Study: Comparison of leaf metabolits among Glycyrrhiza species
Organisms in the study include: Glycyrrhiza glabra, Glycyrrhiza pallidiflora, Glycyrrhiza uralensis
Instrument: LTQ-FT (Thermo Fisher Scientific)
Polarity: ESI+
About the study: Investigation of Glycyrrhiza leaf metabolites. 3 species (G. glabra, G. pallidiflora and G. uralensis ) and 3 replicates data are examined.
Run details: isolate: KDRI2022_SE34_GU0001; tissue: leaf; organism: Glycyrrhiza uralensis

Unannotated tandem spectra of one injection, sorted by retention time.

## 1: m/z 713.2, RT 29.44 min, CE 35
303.1 100
465.2 38
551.0 13
345.2 5
447.1 3
533.2 3
695.3 3
694.5 2

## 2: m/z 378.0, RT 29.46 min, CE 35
310.0 100

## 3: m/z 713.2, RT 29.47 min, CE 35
303.1 100
465.1 40
551.1 14
695.1 5
533.1 4
345.2 4
694.2 3
447.2 2
666.9 2

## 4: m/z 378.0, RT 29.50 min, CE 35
310.0 100

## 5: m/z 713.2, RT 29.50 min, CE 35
303.1 100
465.1 53
695.2 14
551.2 12
345.1 5
669.4 4
533.1 3
447.2 3
667.2 3
694.3 3
550.5 3
677.3 3
507.4 2

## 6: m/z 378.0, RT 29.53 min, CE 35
310.0 100

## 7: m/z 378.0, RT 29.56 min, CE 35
310.0 100

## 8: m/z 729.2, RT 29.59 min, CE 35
319.1 100
481.1 90
567.1 36
549.1 6
361.2 6
505.2 4
711.2 4
463.2 3
343.1 2
523.0 2

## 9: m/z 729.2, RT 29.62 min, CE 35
319.1 100
481.1 91
567.0 36
549.1 6
361.2 6
711.2 4
505.1 3
463.2 3
523.1 2
343.1 2

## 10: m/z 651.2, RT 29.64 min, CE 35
633.1 100
615.1 69
427.2 63
597.1 57
585.2 21
409.2 15
567.2 13
561.2 12
513.1 8
445.0 7
553.2 5
543.1 4
531.2 3
579.1 3
379.2 3
391.2 2

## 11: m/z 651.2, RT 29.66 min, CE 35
633.1 100
615.1 73
427.1 65
597.1 56
585.2 25
409.2 16
561.2 14
567.2 14
513.1 9
445.1 8
543.2 5
531.1 4
553.2 4
579.2 3
379.1 3
391.1 2
519.1 2

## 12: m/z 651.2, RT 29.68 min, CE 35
633.1 100
615.1 68
427.1 59
597.1 56
585.1 22
409.1 16
567.1 13
561.1 13
513.2 10
445.1 7
553.1 4
531.1 4
543.1 4
579.1 3
391.3 3
379.2 3

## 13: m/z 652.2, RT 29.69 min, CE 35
634.1 100
616.1 74
598.1 57
428.1 49
586.1 23
427.2 16
568.2 15
410.2 12
562.1 12
514.2 7
446.2 7
554.1 4
409.1 4
544.1 4
532.1 3
580.2 3

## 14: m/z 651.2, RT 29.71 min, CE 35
633.2 100
615.2 75
427.1 68
597.1 58
585.1 22
409.2 15
561.2 14
567.1 14
513.2 9
445.2 8
553.1 4
531.1 4
543.2 4
579.1 3
379.2 3
391.2 3
519.2 2

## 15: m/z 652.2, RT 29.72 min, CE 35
634.1 100
616.1 72
598.1 57
428.2 51
586.1 24
427.2 17
410.2 12
568.3 11
562.2 11
514.2 8
446.1 6
409.2 5
532.2 4
544.2 4
554.3 4
567.7 3
580.2 3
445.1 3

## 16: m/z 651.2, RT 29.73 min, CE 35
633.1 100
615.1 70
427.2 66
597.1 59
585.2 24
409.1 16
567.1 15
561.1 12
513.1 9
445.1 8
543.2 4
553.2 4
531.1 4
379.1 3
579.2 3
391.2 2
519.2 2

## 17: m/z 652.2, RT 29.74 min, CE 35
634.2 100
616.1 72
598.2 58
428.1 50
586.1 24
427.1 17
410.1 13
568.2 13
562.1 11
514.1 9
633.5 6
446.1 6
409.1 5
544.1 5
554.2 4
532.2 3
392.1 3
580.1 3

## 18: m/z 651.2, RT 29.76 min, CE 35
633.1 100
615.1 69
427.1 64
597.1 53
585.1 22
409.2 16
567.2 15
561.1 12
513.2 9
445.1 7
543.2 4
553.2 4
531.0 3
579.2 3
391.1 2
589.1 2

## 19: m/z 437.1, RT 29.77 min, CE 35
419.2 100
392.9 79
311.1 47
377.1 30
275.0 29
196.0 26
395.0 25
407.4 25
424.9 24
405.1 20
409.3 20
371.1 19
359.0 15
391.4 14
203.0 14
329.0 13
261.0 12
329.8 12

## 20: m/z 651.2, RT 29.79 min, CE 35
633.1 100
615.1 69
427.1 67
597.1 56
585.1 21
409.2 16
567.2 15
561.2 13
513.2 11
445.0 8
531.1 4
553.2 4
543.2 4
579.2 3
379.2 3
391.1 3
589.2 2

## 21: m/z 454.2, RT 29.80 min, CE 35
275.0 100
257.1 31
419.0 6

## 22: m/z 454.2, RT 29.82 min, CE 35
275.1 100
257.1 31
419.1 5

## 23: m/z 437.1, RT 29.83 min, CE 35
419.0 100
393.2 94
311.2 40
359.0 34
371.2 31
428.1 29
275.1 26
289.2 26
377.0 23
409.2 22
405.2 18
333.1 17
297.4 16
285.3 14
355.3 14
293.2 14
347.1 13
351.0 13

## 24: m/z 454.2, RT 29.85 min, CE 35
275.1 100
257.1 30
419.1 5

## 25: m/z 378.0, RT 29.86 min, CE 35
310.0 100

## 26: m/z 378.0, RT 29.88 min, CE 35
310.0 100

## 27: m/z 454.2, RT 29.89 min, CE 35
275.1 100
257.1 28
419.1 4

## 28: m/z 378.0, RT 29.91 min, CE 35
310.0 100

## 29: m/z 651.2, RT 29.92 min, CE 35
633.1 100
615.1 40
543.1 18
597.1 16
445.1 14
427.1 10
469.2 6
451.1 3
511.1 3
409.2 3
493.2 3
585.2 3
547.2 2
561.2 2
525.1 2

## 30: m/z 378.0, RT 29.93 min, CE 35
310.0 100

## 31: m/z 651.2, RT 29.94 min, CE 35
633.1 100
615.1 37
543.1 17
445.2 14
597.1 13
469.2 7
427.1 6
451.2 4
511.2 4
493.2 3
547.1 2

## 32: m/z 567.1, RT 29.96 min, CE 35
319.1 100
549.1 5
361.1 3

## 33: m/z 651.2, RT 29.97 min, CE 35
633.1 100
615.1 38
543.1 18
445.2 14
597.1 12
469.2 7
427.2 5
451.2 4
511.1 4
493.3 3
547.2 2

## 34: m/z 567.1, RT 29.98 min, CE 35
319.1 100
549.1 4
361.1 3

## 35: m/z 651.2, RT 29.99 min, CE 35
633.1 100
615.1 37
543.1 19
445.1 15
597.1 12
469.1 6
427.2 5
451.1 4
493.1 3
511.1 3
547.2 2

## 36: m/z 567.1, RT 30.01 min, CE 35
319.1 100
549.1 5
361.1 3

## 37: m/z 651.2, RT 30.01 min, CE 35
633.1 100
615.1 36
543.1 17
445.1 14
597.1 11
469.2 6
427.2 5
451.2 4
511.1 3
493.1 3
525.1 2
547.2 2

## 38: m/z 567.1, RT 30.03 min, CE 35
319.1 100
549.1 4
361.2 3

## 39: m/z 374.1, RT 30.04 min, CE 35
338.9 100
320.9 52
127.1 28
231.0 20
217.0 19
249.1 13
303.2 11
248.2 11
194.9 10
199.1 10
266.0 8
235.1 7
171.1 6
189.1 5
320.1 4
213.1 3
145.1 3
175.1 3

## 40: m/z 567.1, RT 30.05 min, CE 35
319.1 100
549.1 4
361.2 3

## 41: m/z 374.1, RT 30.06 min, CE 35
338.9 100
321.0 44
127.1 27
217.0 22
231.1 16
303.1 13
249.1 13
248.2 10
199.2 9
195.1 7
320.3 7
235.1 7
171.2 6
266.0 6
189.1 5
175.1 4
230.4 4
145.1 4

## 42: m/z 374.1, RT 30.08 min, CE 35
338.9 100
321.0 45
127.0 27
230.9 20
217.1 20
249.0 14
303.1 11
199.2 11
195.0 10
234.9 9
248.1 8
266.1 7
320.2 7
189.1 6
171.1 6
157.1 3
175.0 3
145.1 3

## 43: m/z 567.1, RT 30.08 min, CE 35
319.1 100
549.0 5
361.2 4

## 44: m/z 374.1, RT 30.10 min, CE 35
338.9 100
321.0 49
127.0 31
217.1 21
231.1 14
249.1 13
248.2 12
303.0 12
194.9 11
199.1 11
235.1 9
266.0 8
320.2 8
171.2 7
189.1 6
230.5 5
175.2 4
145.0 4

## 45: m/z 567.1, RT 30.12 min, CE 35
319.1 100
549.1 5
361.2 3

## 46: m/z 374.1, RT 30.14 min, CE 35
339.0 100
321.1 57
127.0 36
230.9 27
217.0 25
338.4 19
303.0 17
249.1 16
320.4 12
199.2 12
248.2 12
194.9 12
234.9 11
266.1 9
171.1 8
189.0 6
157.0 5
175.2 4

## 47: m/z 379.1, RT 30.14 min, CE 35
335.1 100
311.1 9
293.2 5
317.1 3
271.1 3
309.9 2

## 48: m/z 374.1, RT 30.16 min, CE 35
338.9 100
321.0 43
127.0 31
230.9 21
217.1 19
249.1 14
303.0 12
199.1 10
248.2 9
194.8 9
320.3 9
235.1 8
266.0 8
171.1 7
189.1 5
145.1 3
157.1 3
175.1 3

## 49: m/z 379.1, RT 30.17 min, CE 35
335.1 100
311.0 10
293.2 6
271.1 3
317.2 3
310.1 3

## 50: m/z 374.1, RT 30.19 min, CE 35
338.9 100
320.9 47
127.1 28
230.9 23
217.1 22
249.1 13
303.0 13
195.0 10
199.2 10
248.3 9
235.1 9
266.1 7
171.1 6
320.3 5
189.1 5
175.1 4
145.1 3
157.1 3

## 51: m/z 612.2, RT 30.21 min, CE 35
303.1 100
304.1 92
466.1 35
450.2 25
399.3 23
465.0 19
398.3 16
449.2 15
579.3 9
448.2 9
397.2 8
400.3 4
593.3 3
451.2 3
576.1 3
367.3 3
438.3 3
370.2 3

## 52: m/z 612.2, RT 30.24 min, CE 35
304.1 100
303.1 93
466.1 38
450.2 27
399.3 25
465.0 21
449.2 19
398.3 17
397.2 10
448.2 8
579.4 7
438.3 4
400.3 3
437.1 3
195.1 3
370.2 3
594.2 3
367.2 3

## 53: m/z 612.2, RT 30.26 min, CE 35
303.1 100
304.1 74
466.0 27
465.1 19
450.2 11
449.2 8
399.3 7
398.3 5
448.2 4
397.2 3
579.2 3
447.1 3
345.2 2

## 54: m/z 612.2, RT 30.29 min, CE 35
303.1 100
304.1 83
466.1 27
465.0 21
450.2 15
399.3 9
449.2 7
448.2 6
398.2 6
447.1 3
579.3 3
397.3 3
594.2 2

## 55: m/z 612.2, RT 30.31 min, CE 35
303.1 100
304.1 58
465.1 22
466.1 21
450.2 9
449.1 7
399.3 6
398.2 5
448.2 4
579.3 3
447.1 2

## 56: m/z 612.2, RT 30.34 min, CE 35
303.1 100
304.1 53
465.0 19
466.1 17
450.1 6
449.1 5
399.3 3
448.2 2
398.3 2

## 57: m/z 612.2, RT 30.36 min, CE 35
303.1 100
304.0 75
466.1 23
465.1 18
450.3 18
399.3 14
449.2 13
398.3 9
448.2 7
397.3 6
579.4 5
400.3 3
345.1 2
195.2 2

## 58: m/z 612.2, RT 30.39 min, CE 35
303.1 100
304.1 57
465.0 21
466.0 17
450.2 14
399.3 10
449.3 10
398.3 8
579.3 5
448.3 5
397.3 3
447.1 3

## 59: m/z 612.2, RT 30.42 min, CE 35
303.1 100
304.1 71
466.1 21
465.0 19
450.3 17
449.4 15
399.3 15
398.3 11
397.2 7
448.3 6
579.4 5
195.0 2
438.3 2
437.2 2
451.3 2
447.1 2

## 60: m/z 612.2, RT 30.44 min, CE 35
303.1 100
304.1 76
450.2 37
399.3 27
466.1 24
449.2 20
398.2 19
465.1 19
579.3 14
397.2 9
448.2 7
195.1 5
438.3 4
400.4 4
437.3 4
451.3 4
594.3 3
367.2 3

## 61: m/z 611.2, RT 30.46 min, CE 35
303.1 100
449.2 27
398.3 24
465.1 20
448.2 10
397.3 10
578.3 9
450.2 5
399.3 4
437.2 3
195.2 3
366.3 3
369.2 3

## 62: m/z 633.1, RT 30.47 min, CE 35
331.1 100
487.1 25
325.0 6
605.2 5
615.3 3

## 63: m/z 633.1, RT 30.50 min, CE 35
331.1 100
487.1 26
325.1 5
605.2 4
615.1 4
600.2 2

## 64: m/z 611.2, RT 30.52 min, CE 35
303.1 100
449.3 74
398.3 73
448.3 34
397.3 34
578.3 25
465.1 22
399.4 11
195.0 10
450.3 10
437.2 9
366.3 9
369.2 8
365.2 6
196.2 5
579.3 5
436.2 5
236.2 4

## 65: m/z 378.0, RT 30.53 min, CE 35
310.0 100

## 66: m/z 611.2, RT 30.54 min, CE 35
449.3 100
398.3 90
303.1 86
397.3 47
448.3 41
578.3 31
465.1 17
399.3 16
450.3 15
195.1 13
366.2 12
437.3 11
369.2 10
236.2 7
436.3 7
365.2 7
196.1 6
579.4 6

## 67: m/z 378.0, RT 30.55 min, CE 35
310.0 100

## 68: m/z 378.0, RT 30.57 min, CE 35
310.0 100

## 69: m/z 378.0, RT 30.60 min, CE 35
310.0 100

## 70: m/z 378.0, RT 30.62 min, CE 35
310.0 100

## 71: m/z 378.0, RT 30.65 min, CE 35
310.0 100

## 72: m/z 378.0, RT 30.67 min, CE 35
310.0 100

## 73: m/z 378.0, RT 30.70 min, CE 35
310.0 100

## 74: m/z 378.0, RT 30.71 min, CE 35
310.0 100
